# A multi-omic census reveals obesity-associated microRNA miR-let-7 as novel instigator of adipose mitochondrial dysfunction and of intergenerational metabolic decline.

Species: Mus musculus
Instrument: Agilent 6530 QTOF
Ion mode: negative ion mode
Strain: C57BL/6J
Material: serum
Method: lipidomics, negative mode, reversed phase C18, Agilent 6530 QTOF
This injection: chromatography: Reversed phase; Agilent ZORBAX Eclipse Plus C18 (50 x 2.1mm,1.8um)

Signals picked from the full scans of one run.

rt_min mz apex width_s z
10.83 383.173 1.8e3 39 -
10.83 212.099 1.2e3 7 -
10.83 271.086 1.1e3 3 -
10.84 423.134 1.7e3 12 -
10.84 274.962 1.4e3 27 -
10.84 949.007 1.3e3 19 -
10.84 160.058 1.1e3 12 -
10.85 381.227 1.2e3 8 -
10.85 553.024 1.2e3 7 -
10.85 378.099 1.1e3 13 -
10.85 711.011 1.1e3 59 -
10.86 219.005 1.5e3 7 -
10.86 379.089 1.2e3 12 -
10.86 181.070 1.2e3 9 -
10.86 464.134 1.1e3 45 -
10.86 611.010 1.1e3 5 -
10.87 198.975 1.9e3 17 -
10.87 934.883 1.1e3 9 1
10.87 234.976 1.2e3 30 -
10.87 156.028 1.1e3 12 -
10.87 401.127 1.1e3 4 -
10.88 663.030 1.3e3 7 -
10.88 241.214 1.1e3 6 -
10.88 469.269 1.1e3 4 -
10.89 225.020 1.9e3 5 -
10.89 421.159 1.8e3 20 -
10.89 307.998 1.2e3 7 -
10.90 325.182 1.8e3 10 -
10.90 465.014 1.4e3 16 -
10.91 449.004 2.1e3 13 -
10.92 605.002 1.7e3 48 -
10.92 489.283 1.5e3 85 -
10.92 529.025 1.4e3 3 -
10.92 813.011 1.3e3 37 -
10.92 656.886 1.2e3 19 -
10.92 814.990 1.1e3 7 -
10.92 384.934 1.1e3 19 -
10.93 687.005 1.5e3 125 -
10.94 553.031 1.2e3 2 -
10.94 301.012 1.1e3 4 -
10.95 159.076 2.4e3 19 -
10.95 792.861 1.2e3 43 -
10.96 745.006 1.3e3 8 -
10.97 217.122 2.6e3 35 -
10.97 772.996 1.6e3 58 -
10.97 160.056 1.1e3 6 -
10.97 538.022 1.1e3 8 -
10.99 256.235 2.0e3 65 -
10.99 303.000 1.4e3 97 -
10.99 261.135 1.2e3 17 -
10.99 848.977 1.1e3 7 -
10.99 308.004 1.1e3 6 -
11.00 225.023 2.2e3 2 -
11.00 139.006 1.3e3 13 -
11.02 155.002 3.0e3 23 -
11.02 288.016 2.6e3 7 -
11.02 297.083 1.5e3 10 -
11.02 130.944 1.3e3 60 -
11.02 375.180 1.6e3 11 -
11.03 447.029 2.4e3 3 -
11.03 225.026 1.8e3 4 -
11.03 948.895 1.5e3 11 1
11.03 352.213 1.4e3 60 -
11.03 611.012 1.2e3 12 -
11.03 226.978 1.1e3 4 -
11.04 423.137 1.6e3 10 -
11.04 581.032 1.4e3 18 -
11.04 489.286 1.4e3 34 -
11.05 478.984 1.6e3 2 -
11.05 629.014 1.3e3 18 -
11.05 551.214 1.2e3 4 -
11.05 465.015 1.2e3 17 -
11.06 238.996 1.5e3 14 -
11.07 225.022 1.7e3 6 -
11.07 745.006 1.4e3 12 -
11.07 171.096 1.3e3 8 -
11.07 915.009 1.3e3 92 -
11.07 202.036 1.3e3 4 -
11.07 974.918 1.2e3 6 1
11.07 447.022 2.6e3 8 -
11.07 387.189 2.4e3 4 -
11.07 390.003 1.9e3 14 -
11.09 553.031 1.4e3 5 -
11.10 297.083 2.0e3 34 -
11.10 717.024 1.1e3 12 -
11.11 240.977 1.5e3 6 -
11.11 482.150 1.4e3 16 -
11.11 142.115 1.3e3 4 -
11.11 711.015 1.1e3 11 -
11.12 520.966 2.1e3 30 -
11.12 397.225 1.4e3 43 -
11.12 239.000 1.3e3 13 -
11.12 202.030 1.2e3 4 -
11.12 908.989 1.2e3 4 -
11.12 538.020 1.1e3 13 -
11.13 339.199 1.6e3 41 -
11.13 292.201 1.2e3 9 -
11.13 401.137 1.2e3 4 -
11.14 421.156 2.9e3 45 -
11.14 367.357 1.8e3 20 -
11.14 381.230 1.4e3 12 -
11.15 155.001 2.8e3 8 -
11.15 478.991 1.5e3 10 -
11.15 157.086 1.2e3 6 -
11.16 253.031 2.2e3 167 -
11.16 269.244 1.8e3 10 -
11.16 487.303 1.5e3 33 -
11.16 365.260 1.3e3 11 -
11.16 198.034 1.2e3 14 -
11.16 469.281 1.2e3 5 -
11.16 384.999 1.1e3 13 -
11.16 161.042 1.1e3 25 -
11.16 282.251 2.8e3 25 -
11.16 225.025 2.0e3 6 -
11.16 474.401 1.4e3 43 -
11.16 958.977 1.2e3 17 -
11.16 650.990 1.1e3 22 -
11.17 319.230 2.5e3 42 -
11.17 449.004 1.9e3 4 -
11.17 469.205 1.8e3 9 -
11.17 363.249 1.8e3 29 -
11.17 181.070 1.3e3 2 -
11.17 611.018 1.2e3 5 -
11.17 359.185 1.1e3 6 -
11.18 240.098 1.9e3 27 -
11.18 179.057 1.8e3 25 -
11.18 225.995 1.4e3 6 -
11.18 347.145 1.1e3 14 -
11.19 504.999 2.3e3 300 -
11.19 240.095 2.1e3 5 -
11.19 284.266 1.6e3 22 -
11.19 390.007 1.5e3 7 -
11.19 378.100 1.4e3 31 -
11.19 169.059 1.2e3 9 -
11.19 335.217 1.1e3 18 -
11.19 292.198 1.1e3 4 -
11.20 389.028 1.8e3 27 -
11.20 241.216 1.8e3 37 -
11.20 297.149 1.5e3 41 -
11.20 219.008 1.3e3 9 -
11.20 874.025 1.1e3 8 -
11.20 396.985 1.1e3 20 -
11.21 256.236 3.1e3 40 -
11.21 155.005 2.9e3 5 -
11.21 376.100 2.6e3 73 -
11.21 381.224 1.2e3 3 -
11.21 288.017 2.8e3 6 -
11.21 337.229 2.7e3 39 1
11.21 301.008 1.6e3 27 -
11.21 401.133 1.3e3 9 -
11.21 233.027 1.1e3 9 -
11.21 990.982 1.1e3 11 -
11.21 1030.999 1.1e3 16 -
11.22 447.027 2.6e3 8 -
11.22 353.204 2.5e3 63 -
11.22 397.225 1.6e3 32 -
11.22 687.001 1.3e3 19 -
11.22 367.010 1.2e3 2 -
11.22 717.037 1.2e3 3 -
11.23 325.184 2.4e3 41 -
11.23 294.180 1.4e3 29 -
11.23 381.167 1.2e3 7 -
11.23 261.137 1.2e3 4 -
11.23 225.999 1.2e3 6 -
11.23 768.998 1.1e3 16 -
11.24 227.200 2.0e3 30 -
11.24 269.247 1.9e3 5 -
11.24 403.118 1.7e3 35 -
11.24 306.216 1.2e3 23 -
11.25 365.029 2.6e3 66 -
11.25 134.046 1.9e3 57 -
11.25 766.981 1.4e3 52 -
11.25 381.229 1.4e3 11 -
11.25 581.392 1.3e3 33 -
11.25 195.087 1.2e3 4 -
11.25 478.987 1.2e3 5 -
11.25 381.372 1.1e3 21 -
11.26 325.181 2.8e3 5 -
11.26 240.977 1.8e3 22 -
11.26 465.012 1.3e3 10 -
11.26 415.308 1.2e3 13 -
11.26 203.029 2.1e3 49 -
11.26 220.998 2.0e3 29 -
11.26 529.011 1.6e3 8 -
11.26 711.015 1.1e3 14 -
11.26 267.229 1.1e3 7 -
11.27 311.168 3.0e3 44 1
11.27 198.975 2.0e3 34 -
11.27 848.984 1.5e3 100 -
11.27 745.018 1.1e3 8 -
11.28 352.213 1.8e3 34 -
11.28 225.027 1.7e3 2 -
11.28 604.997 1.3e3 3 -
11.28 908.997 1.2e3 13 -
11.28 297.240 1.1e3 14 -
11.29 240.980 2.0e3 21 -
11.29 238.997 1.6e3 20 -
11.29 219.004 1.5e3 3 -
11.29 359.186 1.2e3 10 -
11.30 403.119 1.8e3 33 -
11.30 827.005 1.4e3 62 -
11.30 270.089 1.2e3 16 -
11.30 377.104 1.1e3 7 -
11.31 382.133 1.4e3 11 -
11.31 383.011 1.3e3 31 -
11.31 551.221 1.3e3 8 -
11.31 297.245 1.2e3 15 -
11.31 198.030 1.2e3 6 -
11.31 384.999 1.1e3 5 -
11.31 365.027 2.6e3 5 -
11.31 375.178 1.7e3 34 -
11.31 225.997 1.4e3 4 -
11.31 234.976 1.1e3 14 -
11.32 581.035 1.6e3 21 -
11.32 202.030 1.3e3 3 -
11.32 373.202 1.3e3 9 -
11.32 254.219 1.2e3 25 -
11.32 793.001 1.1e3 20 -
11.33 269.243 1.9e3 11 -
11.33 441.254 1.5e3 41 -
11.33 365.264 1.5e3 22 -
11.33 160.062 1.2e3 3 -
11.34 363.249 1.7e3 18 -
11.34 299.146 1.6e3 3 -
11.34 403.122 1.3e3 10 -
11.34 139.006 1.3e3 16 -
11.34 138.020 1.2e3 45 -
11.34 212.098 1.2e3 7 -
11.35 695.009 2.2e3 182 -
11.35 531.003 2.0e3 64 -
11.35 307.028 2.0e3 31 -
11.35 469.200 1.9e3 3 -
11.35 529.023 1.7e3 6 -
11.35 340.124 1.5e3 23 -
11.35 192.958 1.1e3 35 -
11.36 611.019 1.4e3 5 -
11.36 292.202 1.3e3 10 -
11.36 253.032 2.1e3 21 -
11.36 225.993 1.2e3 3 -
11.37 948.897 1.2e3 4 -
11.38 139.008 1.5e3 3 -
11.38 130.944 1.1e3 43 -
11.39 431.334 1.1e3 16 -
11.39 174.004 1.1e3 3 -
11.40 483.138 1.2e3 18 -
11.40 202.036 1.1e3 5 -
11.40 225.024 1.7e3 2 -
11.40 471.030 1.5e3 57 -
11.40 551.214 1.4e3 3 -
11.40 261.134 1.2e3 20 -
11.40 160.059 1.2e3 4 -
11.40 274.962 1.2e3 45 -
11.42 212.094 1.2e3 4 -
11.42 146.973 1.1e3 7 -
11.42 367.017 1.1e3 3 -
11.44 854.994 1.4e3 4 -
11.44 139.005 1.3e3 6 -
11.44 102.933 1.2e3 31 -
11.45 288.011 3.0e3 4 -
11.45 179.056 1.7e3 5 -
11.45 656.888 1.2e3 2 -
11.45 463.185 1.1e3 5 -
11.45 859.009 1.1e3 29 -
11.45 1340.981 1.1e3 19 -
11.45 240.980 1.5e3 3 -
11.45 948.995 1.3e3 11 -
11.46 225.024 1.9e3 7 -
11.46 301.006 1.1e3 5 -
11.47 340.123 1.4e3 11 -
11.47 170.005 1.3e3 6 -
11.47 793.011 1.1e3 16 -
11.47 379.082 1.1e3 4 -
11.47 359.186 1.1e3 16 -
11.48 1037.014 1.9e3 36 -
11.48 179.058 1.8e3 51 -
11.48 806.995 1.7e3 121 -
11.49 341.109 2.2e3 91 -
11.50 365.028 2.6e3 51 -
11.50 100.996 2.0e3 8 -
11.50 358.992 1.7e3 3 -
11.50 423.132 1.6e3 25 -
11.50 511.018 1.5e3 40 -
11.50 373.203 1.1e3 10 -
11.50 487.303 1.6e3 24 -
11.50 382.131 1.2e3 19 -
11.51 155.028 1.8e3 12 -
11.51 390.002 1.8e3 20 -
11.51 469.208 1.7e3 4 -
11.51 693.015 1.2e3 18 -
11.51 769.003 1.1e3 10 -
11.51 297.243 1.1e3 6 -
11.52 307.998 1.5e3 18 -
11.52 657.014 1.1e3 22 -
11.53 529.010 1.5e3 13 -
11.53 271.085 1.5e3 13 -
11.53 150.998 1.2e3 8 -
11.54 220.999 1.8e3 44 -
11.54 464.138 1.3e3 4 -
11.54 198.037 1.2e3 5 -
11.55 352.211 1.5e3 48 -
11.55 551.216 1.5e3 10 -
11.55 303.000 1.2e3 21 -
11.55 306.218 1.1e3 5 -
11.55 440.996 1.9e3 40 -
11.55 423.139 1.4e3 5 -
11.56 101.017 1.8e3 9 -
11.56 390.005 1.7e3 4 -
11.56 155.028 1.6e3 2 -
11.56 489.286 1.3e3 17 -
11.56 909.010 1.2e3 3 -
11.57 813.012 1.3e3 30 -
11.57 464.132 1.2e3 12 -
11.57 480.980 1.1e3 42 -
11.58 978.986 1.1e3 36 -
11.58 284.269 1.1e3 5 -
11.58 203.099 1.1e3 13 -
11.59 113.070 2.7e3 8 -
11.59 415.304 1.2e3 25 -
11.60 192.959 1.2e3 16 -
11.60 928.837 1.1e3 7 -
11.60 520.963 1.9e3 8 -
11.60 1079.981 1.6e3 62 -
11.61 358.997 2.3e3 23 -
11.61 233.028 2.3e3 8 -
11.61 792.859 2.0e3 7 -
11.61 1040.036 1.9e3 3 -
11.61 656.884 1.8e3 7 -
11.61 282.251 1.8e3 19 -
11.61 284.265 1.1e3 17 -
11.62 511.015 1.6e3 7 -
11.63 301.007 1.7e3 59 -
11.63 181.068 1.3e3 14 -
11.63 363.247 1.2e3 10 -
11.64 469.200 1.9e3 9 -
11.64 792.998 1.1e3 5 -
11.65 101.002 2.2e3 5 -
11.65 449.003 1.9e3 3 -
11.65 958.972 1.4e3 25 -
11.66 234.977 1.3e3 19 -
11.66 269.241 1.2e3 7 -
11.67 471.030 1.8e3 10 -
11.67 340.122 1.4e3 6 -
11.67 487.308 1.2e3 4 -
11.67 1030.987 1.1e3 3 1
11.68 142.115 1.3e3 7 -
11.69 401.134 1.1e3 6 -
11.69 612.317 1.1e3 3 -
11.69 663.029 1.6e3 50 -
11.69 299.145 1.4e3 5 -
11.69 202.030 1.3e3 11 -
11.69 745.026 1.2e3 2 -
11.70 642.994 1.8e3 127 -
11.70 793.008 1.1e3 22 -
11.70 297.242 1.1e3 14 -
11.71 261.136 1.1e3 5 -
11.73 155.001 3.2e3 47 -
11.73 447.020 2.5e3 8 -
11.73 174.002 1.6e3 60 -
11.73 895.009 1.1e3 4 -
11.74 687.000 1.5e3 27 -
11.74 739.011 1.3e3 57 -
11.74 483.138 1.2e3 20 -
11.75 288.014 2.7e3 13 -
11.75 212.097 1.4e3 17 -
11.75 303.001 1.3e3 26 -
11.75 202.034 1.2e3 4 -
11.76 693.011 1.6e3 30 -
11.76 219.006 1.2e3 7 -
11.76 538.022 1.1e3 15 -
11.78 478.989 1.5e3 71 -
11.78 146.972 1.2e3 5 -
11.78 768.998 1.1e3 15 -
11.80 203.030 1.8e3 22 -
11.80 529.010 1.7e3 14 -
11.80 382.133 1.4e3 13 -
11.80 384.999 1.1e3 13 -
11.81 225.025 2.1e3 3 -
11.81 724.996 2.0e3 152 -
11.81 170.006 1.1e3 17 -
11.81 99.006 1.1e3 35 -
11.82 447.025 2.8e3 20 -
11.82 100.999 2.4e3 10 -
11.82 146.968 1.3e3 8 -
11.82 169.059 1.2e3 7 -
11.82 101.040 1.1e3 6 -
11.83 982.998 2.0e3 6 -
11.83 353.205 1.6e3 26 -
11.83 421.161 1.4e3 7 -
11.83 874.027 1.2e3 44 -
11.84 449.008 1.7e3 17 -
11.84 142.116 1.3e3 6 -
11.84 401.129 1.2e3 7 -
11.84 489.291 1.1e3 23 -
11.84 732.993 1.3e3 70 -
11.84 241.095 1.2e3 9 -
11.85 472.005 1.7e3 47 -
11.85 225.021 1.7e3 10 -
11.85 482.150 1.6e3 85 -
11.85 307.999 1.4e3 16 -
11.85 160.057 1.2e3 10 -
